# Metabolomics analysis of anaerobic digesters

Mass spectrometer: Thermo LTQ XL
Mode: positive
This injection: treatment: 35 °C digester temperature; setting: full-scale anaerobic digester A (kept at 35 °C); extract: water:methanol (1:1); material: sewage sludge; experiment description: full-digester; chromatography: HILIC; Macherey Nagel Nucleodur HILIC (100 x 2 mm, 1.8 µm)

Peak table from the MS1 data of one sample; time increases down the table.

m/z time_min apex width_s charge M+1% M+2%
266.157 8.55 1.5e4 13 - - -
336.191 8.55 8.1e3 9 - - -
166.086 8.56 1.6e5 13 1 7 -
521.791 8.56 3.9e4 18 2 61 -
286.120 8.56 2.5e4 11 - - -
288.118 8.56 1.3e4 8 - - -
104.107 8.56 9.5e3 25 - - -
117.113 8.58 8.8e4 23 - - -
485.762 8.59 2.3e4 15 - - -
543.804 8.61 3.6e4 14 1 34 -
286.107 8.61 1.8e4 20 - - -
488.306 8.61 1.4e4 22 - - -
130.097 8.61 1.0e4 6 - - -
163.968 8.61 8.2e3 11 - - -
112.895 8.62 1.3e4 15 - - -
411.321 8.62 1.1e4 8 - - -
289.112 8.62 9.9e3 27 - - -
549.378 8.62 9.5e3 10 - - -
533.841 8.64 4.6e4 10 - - -
475.298 8.64 3.8e4 19 - - -
155.087 8.64 1.5e4 15 - - -
498.770 8.64 1.5e4 14 - - -
155.154 8.65 8.7e3 7 - - -
546.281 8.65 8.3e3 23 - - -
554.269 8.67 2.4e4 10 2 52 -
130.097 8.67 1.0e4 13 - - -
207.159 8.67 1.0e4 4 - - -
286.098 8.67 8.9e3 4 - - -
83.060 8.67 8.3e3 28 - - -
101.071 8.68 2.2e5 14 - - -
153.090 8.68 5.0e4 19 - - -
126.021 8.68 4.1e4 23 - - -
544.305 8.68 2.3e4 12 - - -
96.921 8.68 1.4e4 20 - - -
144.982 8.68 1.1e4 24 - - -
510.318 8.68 1.1e4 22 - - -
109.076 8.68 1.1e4 17 - - -
518.741 8.68 8.6e3 5 - - -
533.339 8.70 5.8e4 12 1 19 -
507.775 8.70 2.5e4 23 - - -
499.788 8.70 8.2e3 5 - - -
567.328 8.70 8.1e3 11 - - -
497.311 8.71 3.5e4 17 2 81 -
325.073 8.71 1.5e4 14 - - -
318.202 8.74 1.3e4 14 - - -
316.223 8.76 1.7e4 13 - - -
81.044 8.76 1.1e4 15 - - -
565.817 8.77 3.9e4 8 2 52 -
81.988 8.77 1.9e4 14 - - -
508.277 8.77 1.5e4 18 - - -
130.108 8.77 1.2e4 6 - - -
59.047 8.77 1.1e4 57 - - -
98.975 8.77 9.8e3 21 - - -
532.258 8.77 8.2e3 10 - - -
286.105 8.79 1.2e4 34 - - -
555.352 8.80 6.7e4 13 2 47 -
576.282 8.80 3.0e4 8 - - -
217.154 8.80 2.2e4 12 - - -
153.032 8.80 1.9e4 17 - - -
568.295 8.80 1.3e4 20 2 53 -
546.399 8.80 1.2e4 28 - - -
212.086 8.80 9.3e3 11 - - -
510.252 8.80 9.1e3 7 - - -
519.323 8.82 3.8e4 15 2 54 -
529.788 8.83 2.7e4 10 1 32 -
60.055 8.83 2.6e4 5 - - -
59.062 8.83 1.4e4 13 - - -
309.098 8.83 1.1e4 27 - - -
199.180 8.83 9.1e3 10 - - -
178.125 8.85 1.4e4 19 - - -
143.048 8.85 1.2e4 32 - - -
310.091 8.85 9.5e3 5 - - -
325.072 8.86 1.9e4 9 - - -
499.374 8.86 9.5e3 14 - - -
60.044 8.88 3.2e5 9 1 2 -
578.370 8.88 1.2e4 23 - - -
532.266 8.88 1.1e4 12 - - -
542.796 8.88 9.0e3 13 - - -
86.096 8.89 3.1e4 19 - - -
268.098 8.89 2.0e4 9 - - -
114.091 8.89 1.5e4 59 - - -
530.290 8.89 1.3e4 17 - - -
129.102 8.89 1.1e4 28 - - -
163.968 8.89 8.9e3 35 - - -
98.975 8.89 8.7e3 5 - - -
587.830 8.91 4.2e4 9 2 55 -
562.266 8.91 1.3e4 22 2 60 -
577.365 8.92 5.2e4 15 2 59 -
551.801 8.92 2.7e4 13 2 42 -
164.106 8.92 2.0e4 4 - - -
541.337 8.94 2.8e4 17 - - -
540.253 8.94 1.2e4 17 - - -
59.059 8.95 5.1e4 5 - - -
60.057 8.95 1.5e4 11 - - -
554.279 8.95 9.7e3 6 - - -
140.001 8.97 1.8e5 33 - - -
81.987 8.97 2.9e4 13 - - -
455.347 8.97 2.0e4 32 - - -
598.295 8.97 1.9e4 11 2 74 -
590.307 8.97 1.6e4 14 - - -
612.321 8.97 1.2e4 25 - - -
532.332 8.97 1.1e4 16 - - -
60.044 8.98 3.6e5 5 - - -
609.843 8.98 3.3e4 21 - - -
541.839 8.98 2.3e4 5 - - -
563.350 8.98 2.2e4 22 - - -
573.814 8.98 2.1e4 11 - - -
463.301 8.98 1.8e4 56 - - -
373.244 8.98 1.2e4 14 - - -
60.349 8.98 9.2e3 82 - - -
243.287 8.98 8.4e3 40 - - -
120.966 9.00 8.6e4 21 - - -
325.072 9.00 1.9e4 9 - - -
552.303 9.00 1.2e4 7 - - -
599.379 9.01 5.3e4 19 2 50 -
584.279 9.01 1.1e4 20 - - -
411.321 9.04 1.2e4 32 - - -
574.316 9.04 1.1e4 12 - - -
207.159 9.04 8.3e3 6 - - -
620.308 9.06 2.0e4 14 2 79 -
112.895 9.06 1.8e4 16 - - -
302.207 9.06 1.8e4 21 - - -
555.354 9.06 1.1e4 5 - - -
267.172 9.06 8.3e3 31 - - -
233.149 9.07 4.0e4 12 - - -
610.345 9.07 2.2e4 13 - - -
60.057 9.07 1.3e4 4 - - -
122.964 9.07 1.2e4 34 - - -
288.191 9.07 1.1e4 12 - - -
499.373 9.07 9.3e3 26 - - -
181.028 9.09 1.5e5 100 - - -
158.996 9.09 5.3e4 31 - - -
133.105 9.09 1.6e4 29 - - -
268.098 9.10 1.8e4 16 - - -
96.921 9.10 1.7e4 23 - - -
98.975 9.10 1.4e4 11 - - -
563.851 9.10 1.4e4 28 - - -
116.081 9.10 1.1e4 7 - - -
576.359 9.10 8.1e3 17 - - -
81.988 9.12 3.9e4 8 - - -
162.148 9.12 2.4e4 13 - - -
144.982 9.12 1.4e4 4 - - -
665.419 9.12 1.2e4 10 - - -
247.166 9.12 1.0e4 13 - - -
610.846 9.13 1.0e4 18 - - -
355.024 9.13 8.4e3 6 - - -
86.096 9.15 3.2e4 13 - - -
585.362 9.15 2.5e4 14 2 65 -
642.321 9.15 2.5e4 18 2 56 -
319.136 9.15 1.7e4 18 - - -
310.091 9.15 1.0e4 17 - - -
60.044 9.16 3.3e5 7 - - -
621.392 9.16 3.6e4 18 1 28 -
631.857 9.16 3.5e4 9 2 49 -
286.126 9.16 1.1e4 15 - - -
286.106 9.18 2.5e4 26 - - -
138.938 9.18 1.7e4 21 - - -
288.117 9.18 1.6e4 9 - - -
179.035 9.18 1.4e4 31 - - -
81.044 9.18 8.5e3 29 - - -
275.110 9.19 1.3e4 17 - - -
621.894 9.21 2.2e4 22 - - -
595.828 9.21 2.2e4 16 2 48 -
606.293 9.21 1.4e4 10 2 80 -
306.263 9.21 8.9e3 21 - - -
325.072 9.22 2.3e4 14 - - -
60.057 9.22 1.3e4 4 - - -
620.310 9.24 1.1e4 11 - - -
289.111 9.25 8.9e3 13 - - -
203.138 9.27 4.7e4 10 - - -
182.081 9.27 3.3e4 14 - - -
654.372 9.27 1.6e4 24 - - -
382.028 9.27 9.5e3 5 - - -
607.376 9.28 2.3e4 17 1 28 -
617.841 9.28 1.9e4 19 2 68 -
262.981 9.28 1.5e4 36 - - -
268.095 9.28 1.4e4 13 - - -
309.097 9.28 1.4e4 29 - - -
664.837 9.28 1.4e4 10 - - -
345.169 9.28 1.2e4 8 - - -
634.334 9.28 1.1e4 6 - - -
391.284 9.28 1.0e4 36 - - -
346.051 9.28 1.0e4 7 - - -
80.993 9.28 8.7e3 37 - - -
140.001 9.30 2.3e5 20 - - -
656.348 9.30 1.5e4 11 2 56 -
164.103 9.30 1.0e4 10 - - -
286.127 9.30 9.3e3 22 - - -
183.047 9.30 8.2e3 8 - - -
165.109 9.31 5.3e4 12 - - -
112.895 9.31 2.4e4 30 - - -
206.046 9.31 1.4e4 27 - - -
198.950 9.31 8.7e3 10 - - -
325.072 9.33 3.5e4 4 - - -
643.406 9.33 3.4e4 15 2 59 -
286.120 9.33 2.9e4 14 - - -
628.306 9.33 2.0e4 9 - - -
639.855 9.33 1.7e4 21 - - -
607.878 9.33 1.5e4 20 - - -
179.048 9.34 4.0e4 19 - - -
335.110 9.34 1.7e4 18 - - -
88.075 9.36 8.7e4 33 - - -
288.191 9.36 9.0e3 14 - - -
286.129 9.36 8.4e3 12 - - -
60.044 9.37 3.2e5 7 - - -
158.996 9.37 7.1e4 35 - - -
675.884 9.37 2.3e4 16 - - -
104.106 9.37 1.3e4 28 - - -
140.001 9.39 1.8e5 40 - - -
150.058 9.39 2.8e4 16 - - -
653.870 9.39 2.4e4 16 - - -
664.335 9.39 1.7e4 7 - - -
98.975 9.39 1.1e4 20 - - -
104.992 9.40 5.5e4 47 - - -
199.039 9.40 2.9e4 81 - - -
326.065 9.40 2.8e4 8 - - -
105.042 9.40 2.2e4 7 - - -
297.990 9.40 2.0e4 34 - - -
629.390 9.40 1.6e4 25 - - -
585.364 9.40 1.4e4 9 - - -
640.356 9.40 1.0e4 4 - - -
151.096 9.40 9.8e3 9 - - -
217.004 9.40 9.2e3 16 - - -
672.334 9.40 9.1e3 7 - - -
164.107 9.42 2.7e4 12 - - -
240.999 9.42 2.0e4 25 - - -
294.929 9.42 1.9e4 37 - - -
379.136 9.42 1.8e4 20 - - -
676.385 9.42 1.7e4 21 - - -
338.967 9.42 1.2e4 41 - - -
164.115 9.42 9.4e3 14 - - -
144.982 9.42 8.3e3 6 - - -
81.987 9.43 5.9e4 47 - - -
665.420 9.43 2.3e4 13 2 79 -
268.103 9.43 2.1e4 27 - - -
316.985 9.43 2.0e4 13 - - -
348.052 9.43 1.7e4 21 - - -
363.162 9.43 1.4e4 13 - - -
199.180 9.43 1.3e4 7 - - -
359.228 9.43 8.3e3 20 - - -
170.128 9.44 8.6e4 30 - - -
686.348 9.44 1.8e4 13 - - -
96.921 9.44 1.5e4 24 - - -
411.321 9.44 9.0e3 8 - - -
325.072 9.46 4.2e4 9 - - -
158.012 9.46 3.0e4 30 - - -
138.938 9.46 2.8e4 31 - - -
256.964 9.46 1.3e4 16 - - -
382.028 9.46 1.3e4 23 - - -
237.090 9.46 1.3e4 23 - - -
330.042 9.47 2.4e4 18 - - -
317.218 9.47 1.6e4 12 - - -
650.319 9.47 1.3e4 24 2 75 -
662.369 9.47 1.2e4 9 - - -
114.893 9.47 1.1e4 28 - - -
278.955 9.49 2.9e4 50 - - -
304.063 9.49 2.1e4 6 - - -
686.850 9.49 1.8e4 13 - - -
324.992 9.49 1.6e4 10 - - -
354.941 9.49 1.4e4 24 - - -
334.073 9.49 1.2e4 10 - - -
241.049 9.49 1.1e4 13 - - -
498.363 9.49 1.1e4 9 - - -
165.013 9.49 8.9e3 38 - - -
246.145 9.49 8.1e3 5 - - -
180.978 9.50 5.4e4 62 - - -
287.036 9.50 5.0e4 15 - - -
406.202 9.50 1.1e4 15 - - -
66.149 9.50 9.0e3 81 - - -
237.978 9.50 8.5e3 25 - - -
213.934 9.50 8.2e3 15 - - -
123.091 9.52 2.3e5 19 1 5 -
74.096 9.52 1.4e5 39 - - -
201.026 9.52 3.5e4 57 - - -
219.133 9.52 3.1e4 24 - - -
479.276 9.52 2.8e4 22 - - -
687.432 9.52 2.3e4 20 - - -
651.402 9.52 1.9e4 33 - - -
435.251 9.52 1.8e4 9 - - -
708.863 9.52 1.0e4 19 - - -
189.123 9.52 9.9e3 16 - - -
200.019 9.52 8.4e3 15 - - -
423.162 9.53 1.4e4 16 - - -
672.333 9.53 1.3e4 12 - - -
198.950 9.53 9.2e3 10 - - -
136.940 9.55 2.7e5 37 - - -
315.031 9.55 1.7e4 17 - - -
223.074 9.55 1.6e4 13 - - -
207.159 9.55 1.2e4 34 - - -
398.002 9.55 1.2e4 16 - - -
88.075 9.56 1.1e5 60 - - -
196.952 9.56 9.6e4 60 - - -
101.071 9.56 6.4e4 35 - - -
218.033 9.56 3.9e4 54 - - -
218.943 9.56 1.5e4 50 - - -
709.947 9.56 1.2e4 20 - - -
286.126 9.56 1.0e4 5 - - -
651.904 9.58 1.3e4 7 - - -
338.967 9.58 1.2e4 29 - - -
730.877 9.58 1.1e4 13 - - -
158.986 9.58 9.5e3 36 - - -
112.895 9.59 2.2e4 21 - - -
394.231 9.59 1.7e4 16 - - -
165.109 9.61 9.2e4 21 1 11 -
268.097 9.61 3.5e4 14 - - -
222.005 9.61 2.5e4 42 - - -
687.934 9.61 2.4e4 7 - - -
204.141 9.61 2.3e4 49 - - -
256.973 9.61 2.1e4 39 - - -
708.362 9.61 1.6e4 13 1 68 -
673.416 9.61 1.5e4 13 - - -
698.398 9.61 1.3e4 20 - - -
346.051 9.61 1.3e4 25 - - -
60.057 9.61 9.5e3 14 - - -
220.075 9.61 9.1e3 13 - - -
120.966 9.62 1.9e5 32 - - -
430.302 9.62 5.3e4 12 - - -
262.981 9.62 1.3e4 12 - - -
286.097 9.62 9.5e3 8 - - -
326.068 9.64 3.8e4 23 - - -
145.108 9.64 3.1e4 7 - - -
384.082 9.64 2.2e4 54 - - -
478.974 9.64 1.4e4 13 - - -
720.410 9.64 1.2e4 17 - - -
256.964 9.64 1.2e4 28 - - -
274.274 9.64 8.3e3 16 - - -
60.044 9.65 3.3e5 10 - - -
118.086 9.65 9.5e4 36 - - -
192.141 9.65 7.8e4 54 - - -
325.072 9.65 4.5e4 21 - - -
326.067 9.65 4.5e4 46 - - -
286.107 9.65 3.6e4 14 - - -
697.897 9.65 2.9e4 12 1 36 -
661.867 9.65 1.7e4 14 - - -
410.205 9.65 1.3e4 11 - - -
391.284 9.65 1.1e4 20 - - -
202.969 9.65 1.1e4 51 - - -
203.139 9.67 4.7e4 12 - - -
370.295 9.67 1.4e4 34 - - -
467.187 9.67 1.1e4 16 - - -
150.094 9.67 8.9e3 19 - - -
742.425 9.68 1.0e4 8 - - -
719.910 9.70 1.7e4 26 - - -
730.375 9.70 1.4e4 12 - - -
479.308 9.70 1.2e4 13 - - -
684.382 9.70 8.6e3 9 - - -
104.992 9.71 6.1e4 18 - - -
309.098 9.71 1.9e4 21 - - -
286.127 9.73 1.4e4 28 - - -
508.659 9.74 1.2e4 10 - - -
118.086 9.76 3.8e5 4 - - -
165.109 9.76 1.1e5 7 - - -
130.158 9.76 7.2e4 48 - - -
286.098 9.76 1.4e4 12 - - -
705.894 9.76 1.1e4 14 - - -
370.013 9.77 4.0e4 14 - - -
146.093 9.77 1.5e4 28 - - -
222.151 9.77 1.4e4 20 - - -
96.922 9.77 1.3e4 13 - - -
511.213 9.77 1.1e4 7 - - -
104.107 9.77 9.2e3 12 - - -
354.019 9.77 8.4e3 6 - - -
219.017 9.79 7.6e4 52 - - -
268.096 9.79 4.3e4 5 - - -
349.084 9.79 4.0e4 13 - - -
286.105 9.79 3.1e4 4 - - -
343.003 9.79 2.4e4 14 - - -
354.040 9.79 1.8e4 15 - - -
709.446 9.79 1.7e4 17 - - -
683.881 9.79 1.5e4 5 - - -
327.028 9.79 1.5e4 18 - - -
493.985 9.79 1.4e4 13 - - -
307.042 9.79 1.3e4 18 - - -
123.091 9.80 1.9e5 6 - - -
120.966 9.80 1.8e5 17 - - -
305.047 9.80 1.0e5 18 - - -
316.063 9.80 3.4e4 15 - - -
60.063 9.80 2.4e4 19 - - -
299.036 9.80 1.7e4 16 - - -
752.387 9.80 1.4e4 14 2 69 -
309.098 9.82 2.1e4 7 - - -
741.923 9.82 1.6e4 13 - - -
332.058 9.83 3.4e5 15 1 6 7
322.073 9.83 6.7e4 16 - - -
493.649 9.83 2.6e4 12 - - -
731.960 9.83 2.0e4 12 - - -
98.975 9.83 1.2e4 27 - - -
83.060 9.83 1.1e4 22 - - -
484.305 9.83 1.1e4 8 - - -
455.347 9.83 1.0e4 17 - - -
119.089 9.85 1.3e4 9 - - -
72.080 9.85 1.2e4 16 - - -
178.125 9.86 3.6e4 26 - - -
310.092 9.86 2.1e4 12 - - -
507.328 9.86 1.5e4 16 - - -
306.050 9.86 1.4e4 13 - - -
731.458 9.88 2.4e4 15 - - -
189.123 9.88 2.3e4 16 - - -
523.301 9.88 2.2e4 57 - - -
593.200 9.88 1.7e4 15 - - -
